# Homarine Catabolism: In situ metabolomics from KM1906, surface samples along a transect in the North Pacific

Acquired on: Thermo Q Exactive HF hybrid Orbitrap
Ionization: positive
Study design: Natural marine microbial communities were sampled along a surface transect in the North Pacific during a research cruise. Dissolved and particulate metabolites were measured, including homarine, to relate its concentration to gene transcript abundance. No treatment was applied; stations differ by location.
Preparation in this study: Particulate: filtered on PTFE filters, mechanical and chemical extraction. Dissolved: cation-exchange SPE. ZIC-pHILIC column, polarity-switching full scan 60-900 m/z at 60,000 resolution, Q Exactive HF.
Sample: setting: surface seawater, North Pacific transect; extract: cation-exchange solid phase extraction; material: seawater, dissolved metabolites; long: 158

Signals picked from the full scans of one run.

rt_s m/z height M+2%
452 86.097 6.8e4 -
453 235.165 1.3e5 -
453 81.045 1.2e5 -
453 125.107 7.4e4 -
453 312.041 6.8e4 -
453 93.022 5.1e4 -
453 240.142 6.2e4 -
454 273.127 4.2e4 -
455 91.030 6.6e4 -
455 216.066 6.0e4 -
455 250.051 5.7e4 -
456 358.201 6.7e4 -
456 161.096 5.8e4 -
456 313.996 5.7e4 -
457 259.997 1.1e5 -
457 167.045 3.6e4 -
458 392.288 5.1e4 -
458 163.076 4.4e4 -
458 186.953 4.1e4 -
458 113.035 3.8e4 -
458 285.200 3.5e4 -
459 143.154 9.9e4 -
459 354.051 6.7e4 -
459 158.165 6.6e4 -
459 241.155 6.0e4 -
460 191.053 8.6e4 -
460 125.090 5.9e4 -
460 212.213 4.9e4 -
460 187.127 3.2e4 -
461 146.081 1.2e5 -
461 103.087 6.5e4 -
461 424.264 5.5e4 -
461 138.137 5.4e4 -
461 93.041 4.7e4 -
461 196.061 4.2e4 -
461 100.051 3.4e4 -
461 213.094 2.8e4 -
461 190.061 2.1e4 -
462 93.138 7.4e4 -
462 73.077 5.8e4 -
462 111.044 5.6e4 -
462 492.324 4.7e4 -
462 216.095 4.2e4 -
462 199.169 3.5e4 -
462 172.097 3.3e4 -
462 399.109 3.0e4 -
463 178.086 1.2e5 -
463 88.113 6.4e4 -
463 336.326 5.0e4 -
463 60.058 4.0e4 -
463 193.061 3.0e4 -
463 191.164 2.7e4 -
463 200.088 2.7e4 -
463 192.049 2.2e4 -
464 128.071 1.0e5 -
464 230.248 3.9e4 -
464 112.095 3.7e4 -
464 340.268 3.3e4 -
464 420.332 2.6e4 -
464 98.090 2.3e4 -
464 164.046 8.0e4 -
464 166.108 7.1e4 -
464 179.045 4.2e4 -
464 189.114 3.2e4 -
464 162.985 2.7e4 -
464 295.058 2.0e4 -
465 213.160 3.1e4 -
465 193.095 2.8e4 -
465 71.050 2.0e4 -
465 147.081 2.0e4 -
465 198.087 1.8e4 -
465 157.170 1.6e4 -
466 89.080 3.3e4 -
466 315.301 2.8e4 -
466 142.041 2.7e4 -
466 182.081 2.6e4 -
466 129.077 2.1e4 -
466 251.985 2.0e4 -
466 338.870 1.9e4 -
466 114.067 1.8e4 -
466 205.061 1.7e4 -
467 230.140 4.1e4 -
467 191.139 3.0e4 -
467 125.083 2.0e4 -
468 101.080 1.9e4 -
469 115.047 4.2e4 -
469 142.123 2.8e4 -
469 116.127 2.5e4 -
469 99.092 1.8e4 -
469 129.102 1.8e4 -
470 94.029 2.9e4 -
470 106.053 2.2e4 -
470 114.055 1.9e4 -
470 158.137 1.8e4 -
470 288.290 1.7e4 -
471 102.128 1.1e5 -
471 123.056 8.1e4 -
471 98.091 3.3e4 -
471 142.069 2.1e4 -
472 128.071 9.1e4 -
472 200.071 4.7e4 -
472 156.138 3.7e4 -
472 141.034 3.0e4 -
472 289.249 1.9e4 -
472 343.154 1.8e4 -
473 335.978 4.0e4 -
473 211.085 2.1e4 -
473 185.165 2.1e4 -
473 143.045 2.0e4 -
473 243.055 1.9e4 -
474 244.061 1.8e4 -
474 137.046 1.7e4 -
474 244.264 1.7e4 -
475 183.998 2.2e4 -
476 109.040 5.4e4 -
476 152.071 5.4e4 -
476 241.060 4.7e4 -
476 256.059 3.5e4 -
476 209.120 2.4e4 -
476 166.975 2.2e4 -
476 140.054 2.1e4 -
477 191.090 1.4e5 -
477 177.066 3.2e4 -
478 216.096 2.8e4 -
478 158.081 2.2e4 -
478 230.098 1.7e4 -
479 147.052 2.2e4 -
480 252.080 2.3e4 -
480 338.870 2.0e4 -
480 243.207 1.7e4 -
481 93.045 3.8e4 -
481 286.117 2.3e4 -
481 445.165 2.2e4 -
481 174.113 2.1e4 -
482 107.967 3.6e4 -
482 117.139 2.5e4 -
482 378.863 2.4e4 -
482 342.108 1.9e4 -
482 160.097 1.7e4 -
482 556.843 1.7e4 -
483 180.066 4.6e4 -
483 322.910 2.9e4 -
483 253.095 2.2e4 -
483 520.356 1.8e4 -
483 432.239 1.8e4 -
483 227.275 1.7e4 -
483 106.075 1.6e4 -
483 161.092 2.4e4 -
486 188.071 2.1e4 -
486 188.128 1.8e4 -
486 142.086 1.6e4 -
487 240.919 3.1e4 -
487 234.918 3.1e4 -
487 188.027 2.7e4 -
487 98.061 1.8e4 -
488 218.045 2.7e4 -
488 279.903 1.9e4 -
489 212.033 3.9e4 -
489 86.036 2.3e4 -
489 78.956 1.9e4 -
489 145.170 1.9e4 -
489 356.280 1.7e4 -
489 230.065 1.7e4 -
490 125.108 4.6e4 -
490 182.093 3.9e4 -
490 142.080 2.5e4 -
490 230.056 2.0e4 -
491 84.064 1.2e5 -
491 207.018 4.4e4 -
492 96.056 4.7e4 -
492 107.061 3.2e4 -
492 109.076 2.3e4 -
492 135.067 1.7e4 -
493 84.056 3.2e4 -
493 340.349 1.8e4 -
493 71.050 1.7e4 -
493 144.081 1.7e4 -
494 207.040 4.4e4 -
494 159.077 3.1e4 -
494 150.055 2.3e4 -
494 97.051 2.1e4 -
494 140.144 2.0e4 -
495 124.100 4.7e4 -
495 120.056 3.9e4 -
495 75.094 2.6e4 -
495 84.081 1.9e4 -
495 106.066 1.8e4 -
495 243.055 1.7e4 -
496 164.054 9.6e4 -
496 192.057 3.2e4 -
496 284.295 1.7e4 -
496 324.217 1.7e4 -
497 127.087 2.9e4 -
497 208.061 2.8e4 -
497 360.181 2.3e4 -
498 77.039 2.6e4 -
498 151.097 1.7e4 -
499 121.032 1.4e5 -
499 289.249 2.0e4 -
499 147.973 1.8e4 -
